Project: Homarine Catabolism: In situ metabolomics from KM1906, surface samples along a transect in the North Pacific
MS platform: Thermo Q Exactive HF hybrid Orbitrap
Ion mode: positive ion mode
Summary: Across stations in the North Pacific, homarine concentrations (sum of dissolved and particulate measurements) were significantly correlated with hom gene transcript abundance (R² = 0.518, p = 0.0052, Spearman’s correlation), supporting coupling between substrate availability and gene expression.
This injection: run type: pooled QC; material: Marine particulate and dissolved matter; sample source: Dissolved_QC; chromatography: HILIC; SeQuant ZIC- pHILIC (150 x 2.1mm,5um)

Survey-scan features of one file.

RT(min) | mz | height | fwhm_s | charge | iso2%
17.69 | 202.922 | 1.2e5 | 75 | - | -
17.69 | 144.928 | 1.1e5 | 58 | - | -
17.82 | 92.037 | 2.3e5 | 23 | - | -
17.86 | 340.866 | 1.2e5 | 20 | - | -
17.88 | 519.814 | 5.1e5 | 12 | - | -
17.88 | 546.752 | 2.2e5 | 16 | - | -
17.88 | 303.915 | 1.1e5 | 16 | - | -
17.89 | 257.933 | 5.7e6 | 14 | 1 | 2
17.89 | 524.770 | 2.9e5 | 14 | - | -
17.89 | 124.087 | 2.6e5 | 30 | - | -
17.89 | 335.910 | 1.5e5 | 15 | - | -
17.89 | 497.832 | 1.1e5 | 10 | - | -
17.91 | 274.960 | 6.7e5 | 14 | - | -
17.91 | 514.859 | 6.1e5 | 12 | - | -
17.91 | 279.915 | 3.8e5 | 19 | - | -
17.91 | 541.797 | 1.4e5 | 13 | - | -
17.91 | 360.906 | 1.4e5 | 18 | - | -
17.92 | 262.888 | 1.9e6 | 18 | - | -
17.92 | 325.897 | 2.3e5 | 20 | - | -
17.94 | 284.870 | 9.0e5 | 20 | - | -
17.98 | 307.946 | 1.4e5 | 20 | - | -
17.98 | 328.834 | 1.1e5 | 24 | - | -
18.00 | 306.852 | 3.1e5 | 23 | - | -
18.11 | 123.041 | 2.2e5 | 46 | - | -
18.24 | 112.062 | 2.3e5 | 12 | - | -
18.24 | 75.100 | 1.8e5 | 37 | - | -
18.30 | 124.087 | 2.4e5 | 17 | - | -
18.33 | 102.092 | 1.4e5 | 19 | - | -
18.39 | 337.899 | 3.4e5 | 12 | - | -
18.39 | 342.855 | 1.7e5 | 13 | - | -
18.41 | 364.837 | 1.5e5 | 12 | - | -
18.51 | 123.041 | 2.2e5 | 59 | 1 | -
18.58 | 62.061 | 3.9e5 | 23 | 1 | -
18.64 | 62.983 | 3.8e5 | 71 | - | -
18.72 | 124.087 | 2.2e5 | 15 | - | -
18.73 | 62.061 | 3.8e5 | 7 | - | -
18.78 | 92.037 | 1.9e5 | 70 | - | -
18.81 | 62.061 | 3.6e5 | 6 | - | -
18.86 | 400.888 | 1.4e5 | 210 | 1 | -
18.93 | 62.061 | 3.5e5 | 6 | - | -
18.97 | 124.087 | 2.3e5 | 8 | - | -
19.08 | 124.087 | 2.6e5 | 5 | - | -
19.08 | 112.062 | 2.2e5 | 12 | - | -
19.09 | 75.056 | 2.7e5 | 176 | - | -
19.09 | 75.100 | 1.7e5 | 42 | - | -
19.09 | 309.041 | 1.1e5 | 4 | - | -
19.11 | 62.061 | 3.7e5 | 23 | - | -
19.11 | 88.076 | 3.2e5 | 96 | - | -
19.12 | 124.087 | 2.3e5 | 30 | - | -
19.12 | 64.017 | 2.2e5 | 37 | - | -
19.12 | 100.076 | 2.0e5 | 43 | - | -
19.25 | 123.041 | 2.2e5 | 27 | - | -
19.45 | 137.984 | 1.1e5 | 97 | - | -
19.46 | 92.037 | 1.8e5 | 11 | - | -
19.49 | 62.061 | 3.6e5 | 10 | 1 | -
19.60 | 123.041 | 2.2e5 | 19 | 1 | -
19.60 | 144.982 | 1.3e5 | 154 | - | -
19.66 | 124.087 | 2.5e5 | 7 | - | -
19.69 | 62.061 | 3.6e5 | 31 | - | -
19.69 | 88.076 | 3.2e5 | 33 | - | -
19.71 | 98.072 | 2.8e5 | 263 | - | -
19.74 | 113.108 | 3.1e5 | 164 | - | -
19.94 | 62.983 | 3.7e5 | 56 | - | -
19.99 | 259.148 | 6.9e5 | 328 | - | -
19.99 | 119.069 | 3.1e5 | 155 | 1 | -
19.99 | 112.062 | 2.6e5 | 11 | - | -
19.99 | 100.076 | 2.1e5 | 59 | - | -
19.99 | 95.061 | 1.1e5 | 15 | - | -
20.00 | 124.087 | 2.1e5 | 8 | - | -
20.19 | 124.087 | 2.3e5 | 7 | - | -
20.20 | 130.159 | 2.1e5 | 7 | - | -
20.23 | 88.076 | 3.0e5 | 19 | - | -
20.26 | 124.087 | 2.1e5 | 6 | - | -
20.29 | 62.061 | 3.5e5 | 20 | - | -
20.29 | 75.100 | 1.6e5 | 160 | - | -
20.48 | 62.061 | 3.5e5 | 22 | - | -
20.53 | 123.041 | 2.3e5 | 64 | 1 | -
20.54 | 124.087 | 1.9e5 | 23 | - | -
20.56 | 130.159 | 2.2e5 | 42 | - | -
20.70 | 62.983 | 4.0e5 | 81 | - | -
20.76 | 97.992 | 3.0e5 | 211 | - | -
20.77 | 124.087 | 1.8e5 | 9 | - | -
20.80 | 62.061 | 2.9e5 | 4 | - | -
20.96 | 62.061 | 3.1e5 | 6 | - | -
21.08 | 62.061 | 3.3e5 | 4 | - | -
21.08 | 123.041 | 2.1e5 | 32 | - | -
21.21 | 124.087 | 1.9e5 | 18 | - | -
21.50 | 124.087 | 2.0e5 | 21 | - | -
21.53 | 75.056 | 2.7e5 | 119 | - | -
21.54 | 97.992 | 2.7e5 | 13 | - | -
21.57 | 62.061 | 3.3e5 | 28 | - | -
21.57 | 88.076 | 3.1e5 | 72 | - | -
21.62 | 98.072 | 2.9e5 | 26 | 1 | -
21.79 | 61.040 | 6.4e5 | 225 | - | -
